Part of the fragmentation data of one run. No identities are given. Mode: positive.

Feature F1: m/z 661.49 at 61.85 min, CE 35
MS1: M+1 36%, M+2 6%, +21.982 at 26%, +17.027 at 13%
271.175(18)
387.201(24)
433.651(17)
500.174(12)
516.444(23)
521.145(21)
548.471(39)
580.012(19)
625.315(59)
629.288(51)
640.878(30)
643.155(100)
644.099(44)

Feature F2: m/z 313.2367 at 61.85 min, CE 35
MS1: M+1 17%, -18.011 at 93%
277.210(8)
295.147(100)

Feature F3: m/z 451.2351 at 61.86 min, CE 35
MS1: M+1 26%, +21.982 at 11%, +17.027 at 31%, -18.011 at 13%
433.286(100)

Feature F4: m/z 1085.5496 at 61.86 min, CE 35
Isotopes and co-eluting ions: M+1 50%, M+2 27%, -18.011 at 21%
432.742(20)
754.422(46)
857.513(100)
875.327(44)
931.727(83)
987.400(70)
1038.237(21)
1041.462(31)
1051.380(82)
1068.323(16)

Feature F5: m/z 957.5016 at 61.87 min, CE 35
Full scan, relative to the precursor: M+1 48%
363.236(9)
437.510(31)
507.328(17)
517.220(9)
571.025(6)
595.345(53)
597.188(100)
613.468(10)
630.845(19)
640.399(43)
692.526(4)
695.652(24)
752.412(41)
811.241(22)
858.422(9)
861.234(49)
924.087(78)

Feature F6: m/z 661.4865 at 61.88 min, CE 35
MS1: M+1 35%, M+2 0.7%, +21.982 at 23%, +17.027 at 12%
178.083(10)
329.310(9)
369.249(15)
376.366(17)
385.144(21)
490.390(16)
498.376(6)
508.257(24)
515.433(6)
531.127(25)
533.549(5)
549.504(13)
575.733(6)
579.617(6)
580.299(23)
587.692(12)
608.999(20)
634.363(9)
636.531(53)
643.124(6)
644.262(100)
645.332(6)

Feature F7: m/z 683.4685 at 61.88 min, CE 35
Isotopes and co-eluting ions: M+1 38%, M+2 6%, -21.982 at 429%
317.279(20)
335.131(24)
353.193(100)
369.657(4)
418.846(7)
506.988(9)
529.453(14)
565.406(22)
575.566(8)
588.325(7)
607.033(26)
647.483(26)
658.004(7)
664.902(7)
665.610(10)

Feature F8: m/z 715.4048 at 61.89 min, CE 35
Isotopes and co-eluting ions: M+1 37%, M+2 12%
227.014(9)
267.042(74)
349.198(21)
367.200(29)
384.373(18)
385.108(100)
478.257(10)
479.367(4)
557.066(7)
579.218(5)
588.494(5)
596.111(16)
597.011(15)
604.185(5)
679.274(11)
696.530(11)
697.440(22)

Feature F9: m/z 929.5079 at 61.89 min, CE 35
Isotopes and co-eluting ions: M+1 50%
261.609(70)
883.409(100)

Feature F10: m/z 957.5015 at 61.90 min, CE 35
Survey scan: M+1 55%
419.159(22)
613.555(30)
658.624(36)
810.873(18)
886.703(70)
937.521(26)
944.725(100)
950.937(18)

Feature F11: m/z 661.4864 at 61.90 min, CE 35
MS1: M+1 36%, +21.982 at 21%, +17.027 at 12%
337.316(11)
349.358(17)
408.412(15)
448.825(7)
453.298(67)
515.574(47)
531.363(40)
533.209(73)
549.576(76)
626.657(20)
632.169(19)
644.419(100)

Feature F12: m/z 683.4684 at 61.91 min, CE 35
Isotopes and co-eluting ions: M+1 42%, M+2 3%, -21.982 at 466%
253.036(9)
303.195(7)
317.378(9)
335.304(6)
353.336(100)
467.926(4)
525.399(14)
565.534(36)
574.246(12)
647.452(52)
665.356(49)
672.090(7)

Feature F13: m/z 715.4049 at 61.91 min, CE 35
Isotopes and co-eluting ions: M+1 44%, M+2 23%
227.073(5)
267.090(63)
331.100(4)
349.304(7)
367.235(27)
385.155(100)
553.487(5)
557.113(5)
597.073(11)
653.999(6)
679.298(6)
697.232(20)

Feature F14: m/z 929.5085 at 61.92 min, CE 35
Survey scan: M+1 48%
771.445(100)

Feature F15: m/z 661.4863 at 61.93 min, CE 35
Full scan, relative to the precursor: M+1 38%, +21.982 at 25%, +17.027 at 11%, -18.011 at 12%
284.022(33)
316.387(23)
353.281(25)
415.864(26)
504.439(39)
515.364(78)
533.158(33)
535.216(13)
536.415(26)
551.488(27)
587.294(28)
600.983(38)
603.306(21)
618.545(20)
626.493(56)
629.986(7)
644.322(100)
645.435(19)

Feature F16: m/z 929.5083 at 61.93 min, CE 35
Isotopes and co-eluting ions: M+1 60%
478.269(100)
515.239(58)
587.505(27)
627.301(24)
631.341(16)
672.830(27)
722.616(51)
893.544(42)
912.525(20)

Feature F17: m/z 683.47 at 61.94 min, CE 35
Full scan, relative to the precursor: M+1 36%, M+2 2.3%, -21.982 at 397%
235.035(4)
335.233(15)
353.176(100)
516.859(10)
518.210(11)
529.422(6)
565.259(47)
579.320(10)
581.272(4)
585.331(17)
602.314(5)
611.563(7)
613.002(27)
627.747(7)
647.264(40)
665.463(11)
673.912(6)

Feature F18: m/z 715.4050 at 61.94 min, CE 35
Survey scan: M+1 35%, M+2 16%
267.029(74)
348.731(5)
349.366(14)
366.356(5)
367.162(22)
385.166(100)
478.314(8)
479.350(5)
557.183(5)
579.188(6)
596.121(17)
596.920(6)
671.378(4)
679.389(9)
697.231(16)

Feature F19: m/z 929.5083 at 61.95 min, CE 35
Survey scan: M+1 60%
469.442(80)
542.655(34)
555.439(100)
848.297(81)
869.406(42)
892.799(32)

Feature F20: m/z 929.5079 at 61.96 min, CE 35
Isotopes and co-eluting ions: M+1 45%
264.241(14)
372.865(5)
417.300(7)
622.420(43)
682.497(9)
762.785(9)
828.878(4)
839.885(100)
868.820(18)
885.253(14)
887.588(9)
890.267(16)
912.310(30)

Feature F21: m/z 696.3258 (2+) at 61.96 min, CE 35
221.939(45)
252.061(13)
441.290(68)
497.220(30)
519.236(28)
531.572(63)
538.191(32)
547.154(59)
560.521(96)
575.707(27)
578.132(100)
650.008(75)
665.248(27)
676.836(85)
678.316(72)
684.064(58)
726.389(48)
766.652(20)
802.678(74)
855.911(54)
1143.909(35)
1359.175(40)

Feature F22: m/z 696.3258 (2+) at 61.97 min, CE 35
344.336(31)
349.641(8)
366.894(11)
367.513(12)
403.219(17)
415.123(18)
423.444(20)
450.280(18)
491.353(10)
492.154(7)
500.453(31)
538.536(27)
542.405(14)
602.393(14)
616.212(16)
617.300(35)
624.162(15)
660.422(73)
678.320(100)
679.566(43)
811.582(28)
953.229(62)

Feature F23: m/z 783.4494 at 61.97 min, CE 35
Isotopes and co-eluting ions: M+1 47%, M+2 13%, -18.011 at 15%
293.250(6)
463.225(42)
583.221(6)
692.102(56)
721.675(45)
765.285(100)

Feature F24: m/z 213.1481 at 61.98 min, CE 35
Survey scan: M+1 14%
195.090(100)

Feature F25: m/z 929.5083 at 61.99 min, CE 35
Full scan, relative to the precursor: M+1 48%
352.223(81)
448.466(43)
514.364(53)
781.326(41)
910.493(100)
911.973(39)

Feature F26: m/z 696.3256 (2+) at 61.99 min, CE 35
324.326(22)
337.404(18)
362.365(23)
366.719(29)
534.189(29)
555.433(34)
556.559(25)
596.454(34)
623.991(35)
638.741(35)
649.909(30)
678.502(100)
718.581(42)
772.585(27)
775.681(19)
854.749(26)
872.520(19)
885.575(84)
898.591(31)
982.630(49)
1128.374(38)
1206.548(30)

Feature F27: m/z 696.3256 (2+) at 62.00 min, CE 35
242.370(15)
367.172(30)
374.893(14)
385.351(25)
415.359(32)
429.059(23)
443.382(26)
533.003(21)
535.377(29)
549.377(20)
579.198(18)
616.566(23)
642.411(26)
660.152(30)
661.280(14)
666.934(26)
678.197(19)
679.349(17)
934.924(28)
957.751(14)
989.138(100)
1212.531(23)

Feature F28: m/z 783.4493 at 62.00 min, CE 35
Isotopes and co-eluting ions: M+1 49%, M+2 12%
247.189(7)
399.377(4)
457.422(20)
651.135(8)
664.337(10)
683.643(6)
729.572(8)
752.523(29)
764.676(9)
765.402(100)

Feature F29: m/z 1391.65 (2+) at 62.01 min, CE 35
1843.042(12)
1849.634(15)
1869.918(57)
1880.978(13)
1904.846(33)
1908.292(10)
1913.979(9)
1924.754(9)
1929.394(19)
1943.824(16)
1953.470(31)
1956.056(38)
1966.167(15)
1971.873(29)
1973.793(15)
1977.469(32)
1981.485(49)
1986.221(100)
1987.409(12)
1990.816(26)
1995.365(21)
1997.662(27)

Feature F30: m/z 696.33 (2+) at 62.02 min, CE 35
335.425(13)
419.228(15)
429.021(26)
430.103(19)
489.605(18)
521.313(25)
526.598(27)
564.831(18)
573.596(19)
578.513(30)
636.674(12)
650.620(19)
660.549(39)
664.140(18)
677.718(71)
684.754(25)
686.523(18)
725.944(17)
816.814(25)
829.495(100)
1100.475(14)
1190.508(14)

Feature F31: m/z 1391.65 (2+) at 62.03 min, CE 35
1368.420(10)
1830.282(10)
1844.861(16)
1865.020(21)
1885.710(8)
1887.982(11)
1901.977(8)
1949.671(7)
1953.754(25)
1963.401(11)
1965.964(51)
1967.626(6)
1971.280(7)
1974.113(100)
1974.834(12)
1979.172(31)
1985.293(34)
1986.295(12)
1989.916(15)
1991.988(100)
1993.976(15)
1997.488(6)

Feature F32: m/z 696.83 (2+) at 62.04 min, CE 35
313.266(17)
335.159(13)
383.150(14)
384.409(37)
443.264(13)
546.282(13)
568.369(14)
583.498(14)
589.247(12)
625.180(14)
628.645(28)
635.057(30)
660.483(23)
663.536(19)
676.518(33)
678.121(17)
679.658(15)
681.918(25)
687.664(44)
829.605(100)
952.359(15)
1132.801(26)

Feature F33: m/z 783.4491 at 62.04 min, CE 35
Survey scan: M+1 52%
273.183(80)
480.701(89)
632.951(16)
653.256(12)
747.784(100)
764.438(48)

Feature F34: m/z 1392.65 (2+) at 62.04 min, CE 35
1842.312(49)
1895.531(12)
1916.203(13)
1927.606(28)
1933.992(27)
1937.309(27)
1939.118(13)
1946.204(15)
1959.211(13)
1960.613(90)
1962.363(67)
1965.393(18)
1967.071(12)
1980.061(63)
1984.204(31)
1988.321(38)
1990.978(18)
1992.033(21)
1994.049(16)
1994.917(21)
1995.688(100)
1999.869(12)

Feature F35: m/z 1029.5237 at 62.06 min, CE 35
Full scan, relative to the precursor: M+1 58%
278.782(13)
441.478(56)
674.815(21)
733.461(35)
840.913(38)
865.262(58)
942.434(41)
944.674(65)
967.278(47)
969.902(100)
1007.306(62)

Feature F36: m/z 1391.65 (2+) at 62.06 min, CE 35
1859.286(12)
1902.126(28)
1923.534(13)
1929.820(12)
1945.037(11)
1951.665(12)
1952.955(18)
1955.425(14)
1957.221(14)
1959.176(100)
1962.306(14)
1965.367(10)
1966.261(27)
1974.956(44)
1983.965(17)
1986.200(31)
1987.306(32)
1990.230(13)
1992.574(19)
1993.809(17)
1998.006(11)
1999.855(34)

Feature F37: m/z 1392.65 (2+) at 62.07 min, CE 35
1836.324(12)
1856.158(17)
1860.371(16)
1903.356(11)
1923.842(8)
1925.255(9)
1926.856(13)
1928.203(7)
1949.009(8)
1959.046(17)
1961.501(25)
1962.851(18)
1978.245(49)
1979.527(27)
1985.467(18)
1988.958(7)
1989.643(44)
1992.552(48)
1993.388(40)
1995.350(34)
1998.223(100)
1999.099(22)

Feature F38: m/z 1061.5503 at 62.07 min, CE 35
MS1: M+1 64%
348.269(43)
371.130(23)
463.397(100)
489.128(68)
698.448(21)
781.776(29)
865.445(43)
877.746(8)
1025.699(25)

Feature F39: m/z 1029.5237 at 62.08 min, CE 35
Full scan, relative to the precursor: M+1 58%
424.756(9)
930.371(38)
972.716(100)
1012.620(36)

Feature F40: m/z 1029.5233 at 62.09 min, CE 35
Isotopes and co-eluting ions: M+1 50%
577.373(67)
800.732(73)
1011.517(100)

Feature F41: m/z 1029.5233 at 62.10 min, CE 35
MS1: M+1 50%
726.024(100)
858.415(69)
980.461(27)
1002.877(41)
1012.959(24)

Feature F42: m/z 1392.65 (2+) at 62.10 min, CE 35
1216.314(6)
1837.952(11)
1879.725(11)
1890.187(8)
1893.755(6)
1898.791(5)
1906.040(10)
1915.193(27)
1921.047(8)
1929.112(72)
1938.763(20)
1943.840(15)
1950.763(47)
1956.252(100)
1961.079(10)
1966.578(50)
1983.570(5)
1986.435(22)
1988.445(7)
1989.083(13)
1991.017(45)
1998.671(7)

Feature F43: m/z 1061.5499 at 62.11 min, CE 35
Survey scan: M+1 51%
1002.818(100)

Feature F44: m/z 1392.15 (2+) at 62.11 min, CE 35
1855.017(28)
1901.669(20)
1914.651(21)
1922.088(32)
1929.342(33)
1943.329(28)
1945.663(39)
1952.001(34)
1958.734(61)
1964.255(77)
1968.372(53)
1974.802(37)
1976.801(45)
1981.422(33)
1982.371(29)
1984.237(24)
1986.329(42)
1988.033(100)
1989.005(53)
1989.705(27)
1995.937(44)
1998.156(22)

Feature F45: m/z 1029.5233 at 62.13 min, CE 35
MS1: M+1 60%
477.059(41)
810.097(79)
949.292(47)
1011.586(100)

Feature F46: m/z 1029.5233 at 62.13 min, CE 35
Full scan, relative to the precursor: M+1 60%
388.807(83)
472.394(83)
722.385(47)
932.872(40)
950.833(25)
972.558(17)
1003.176(40)
1006.334(16)
1012.649(100)

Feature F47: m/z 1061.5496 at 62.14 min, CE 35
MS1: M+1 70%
423.781(100)
640.448(63)
652.526(84)
1042.744(41)

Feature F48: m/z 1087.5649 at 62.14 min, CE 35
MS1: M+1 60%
1069.055(100)

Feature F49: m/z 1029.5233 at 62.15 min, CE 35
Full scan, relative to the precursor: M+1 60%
585.491(100)
796.672(13)

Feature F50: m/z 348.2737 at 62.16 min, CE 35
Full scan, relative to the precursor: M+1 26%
155.001(16)
172.949(100)
212.831(20)
295.194(36)
313.065(35)
330.163(10)

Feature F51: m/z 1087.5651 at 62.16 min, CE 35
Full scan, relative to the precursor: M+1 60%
378.714(21)
659.169(63)
762.908(100)
860.496(45)

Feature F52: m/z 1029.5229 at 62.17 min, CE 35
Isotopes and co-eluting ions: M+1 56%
459.330(41)
912.707(46)
943.782(100)

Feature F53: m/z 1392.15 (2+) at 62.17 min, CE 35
1760.717(17)
1806.276(43)
1823.672(38)
1829.016(15)
1891.370(15)
1901.833(13)
1920.443(13)
1923.543(18)
1932.049(43)
1945.912(100)
1954.043(12)
1955.198(18)
1960.498(12)
1967.039(12)
1968.567(78)
1979.445(19)
1984.450(13)
1985.355(13)
1986.235(12)
1990.310(41)
1994.155(12)
1999.274(52)

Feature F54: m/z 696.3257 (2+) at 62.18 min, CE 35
305.371(20)
347.028(23)
367.197(94)
369.252(63)
433.075(21)
503.880(37)
536.163(42)
568.389(19)
594.343(22)
607.725(54)
643.334(32)
655.442(27)
659.394(74)
663.420(19)
678.043(46)
679.348(63)
680.262(34)
700.817(18)
819.146(16)
920.166(100)
973.615(16)
1281.942(28)

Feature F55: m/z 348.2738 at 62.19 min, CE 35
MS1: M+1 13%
154.981(19)
172.854(100)
212.981(11)
295.171(36)
313.161(32)
330.133(9)

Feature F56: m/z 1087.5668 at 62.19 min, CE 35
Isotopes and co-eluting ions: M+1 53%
773.346(100)

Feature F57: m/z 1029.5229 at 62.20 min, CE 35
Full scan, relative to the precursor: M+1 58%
419.158(9)
489.151(30)
543.024(9)
553.253(29)
714.214(33)
804.291(46)
832.606(15)
838.524(100)
1007.067(10)

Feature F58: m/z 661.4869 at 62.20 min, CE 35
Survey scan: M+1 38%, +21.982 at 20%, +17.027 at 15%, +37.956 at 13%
255.306(15)
271.237(12)
320.222(16)
418.724(17)
436.770(40)
437.931(45)
453.867(36)
474.456(22)
506.227(50)
547.272(28)
550.772(50)
607.455(64)
617.398(34)
625.339(31)
629.394(100)
643.249(37)

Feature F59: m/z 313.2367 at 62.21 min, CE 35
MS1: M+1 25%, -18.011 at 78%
277.232(7)
295.250(100)

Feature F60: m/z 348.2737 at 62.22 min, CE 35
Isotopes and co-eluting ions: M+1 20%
155.059(16)
172.951(100)
212.914(7)
295.069(45)
312.354(10)
313.148(30)
330.052(6)

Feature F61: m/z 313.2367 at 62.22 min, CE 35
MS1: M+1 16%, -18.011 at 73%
277.263(7)
295.199(100)

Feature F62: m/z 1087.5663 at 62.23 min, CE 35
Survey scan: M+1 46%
608.102(13)
721.678(49)
867.297(18)
953.379(45)
989.284(28)
1054.320(88)
1070.091(100)

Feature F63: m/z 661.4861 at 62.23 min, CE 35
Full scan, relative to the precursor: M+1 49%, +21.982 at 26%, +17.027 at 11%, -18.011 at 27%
280.319(12)
443.390(27)
472.375(100)
502.722(14)
520.988(12)
572.864(47)
587.810(23)
616.655(56)
643.263(73)

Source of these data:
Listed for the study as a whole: food metagenome, blank sample
Acquired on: LTQ-FT (Thermo Fisher Scientific)
Run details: organism: food metagenome; food: Pork hum
Title: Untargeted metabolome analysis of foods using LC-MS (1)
